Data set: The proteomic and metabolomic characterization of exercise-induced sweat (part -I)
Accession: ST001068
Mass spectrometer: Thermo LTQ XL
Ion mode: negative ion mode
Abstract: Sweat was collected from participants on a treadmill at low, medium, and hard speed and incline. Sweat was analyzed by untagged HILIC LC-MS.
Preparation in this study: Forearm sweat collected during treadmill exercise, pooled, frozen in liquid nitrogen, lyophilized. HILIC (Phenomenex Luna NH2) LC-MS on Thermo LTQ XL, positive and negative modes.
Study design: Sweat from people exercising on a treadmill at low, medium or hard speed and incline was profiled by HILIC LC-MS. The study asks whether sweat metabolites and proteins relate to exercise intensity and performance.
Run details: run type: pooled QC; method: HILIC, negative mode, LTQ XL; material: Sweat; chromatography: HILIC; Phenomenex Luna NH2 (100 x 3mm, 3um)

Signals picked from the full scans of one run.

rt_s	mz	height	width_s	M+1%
43	100.961	2.5e4	2	-
44	250.131	3.8e4	7	-
45	257.071	3.1e4	2	-
47	137.036	2.0e6	3	7
47	145.051	3.6e4	3	-
47	216.962	1.9e5	3	-
47	186.807	3.2e4	2	-
48	218.960	2.0e5	3	-
48	270.947	5.3e4	5	-
48	117.020	3.3e4	2	-
49	124.925	2.2e5	3	-
49	272.944	5.2e4	5	-
49	137.025	2.4e5	4	-
49	126.923	2.3e5	4	-
51	138.027	2.6e4	2	-
51	189.058	5.2e4	1	-
51	226.997	3.5e4	3	-
52	157.015	8.3e5	5	9
52	128.960	4.2e4	3	-
52	112.017	3.2e4	1	-
52	113.025	5.8e5	5	6
52	131.036	2.5e5	2	-
52	117.056	3.4e5	2	-
53	106.042	3.0e5	4	-
53	103.004	8.9e4	4	-
53	129.056	3.0e5	4	-
53	257.070	9.4e4	5	-
53	135.031	6.2e4	4	-
53	193.054	5.9e4	5	-
53	186.797	2.8e4	2	-
53	163.062	2.9e4	3	-
54	199.039	6.0e4	6	-
55	115.041	4.7e5	3	-
55	100.961	7.1e4	12	-
55	188.046	5.5e4	13	-
55	209.067	1.2e5	3	-
55	171.067	4.9e4	2	-
56	186.809	3.2e4	2	-
56	117.020	3.7e6	2	4
57	128.960	2.9e4	2	-
58	137.009	3.0e4	3	-
58	186.800	3.4e4	2	-
59	186.819	3.1e4	3	-
60	128.961	2.4e4	1	-
61	103.041	1.1e5	4	-
63	202.109	4.8e4	5	-
63	151.027	2.7e4	4	-
64	128.960	3.0e4	3	-
66	205.023	3.7e4	3	-
67	137.036	7.8e6	3	6
67	183.042	8.6e5	3	7
69	133.015	4.8e4	1	-
69	187.042	1.4e6	3	8
69	186.046	3.3e5	3	-
69	173.013	3.8e5	3	-
69	221.012	1.1e5	3	-
69	175.010	1.1e5	3	-
70	188.093	1.1e5	2	-
70	247.041	9.0e4	1	-
70	186.807	4.3e4	1	-
71	227.068	5.6e5	1	-
71	195.812	2.1e5	2	-
72	136.034	4.4e5	5	-
72	197.809	2.1e5	2	-
72	199.805	1.2e5	2	-
72	179.057	3.6e6	3	8
73	135.031	1.1e7	4	-
73	186.800	1.1e5	2	-
73	187.042	1.4e6	2	-
73	186.046	2.7e5	2	-
77	133.015	9.6e4	8	-
77	125.002	2.8e6	9	4
79	117.020	8.2e4	10	-
80	173.013	1.4e5	1	-
82	106.923	3.9e4	2	-
83	215.033	3.1e5	4	-
83	217.030	9.2e4	3	-
84	197.973	2.5e4	2	-
85	303.979	4.5e4	2	-
85	247.041	2.9e4	2	-
85	123.950	1.1e5	6	-
86	126.981	6.3e4	4	-
86	132.031	6.5e4	8	-
87	142.973	4.1e5	5	-
87	140.976	3.9e5	6	-
87	125.947	1.3e5	6	-
87	144.970	1.2e5	5	-
87	195.977	7.0e4	7	-
87	193.979	5.6e4	7	-
87	108.920	4.5e4	5	-
87	106.923	4.4e4	4	-
87	356.981	4.2e4	1	-
87	164.012	1.0e5	4	-
88	128.036	5.2e5	8	6
89	133.015	8.5e5	4	4
89	231.033	6.3e4	3	-
89	241.121	5.1e4	2	-
89	115.004	4.3e4	4	-
89	117.997	4.9e4	1	-
89	247.041	4.7e4	6	-
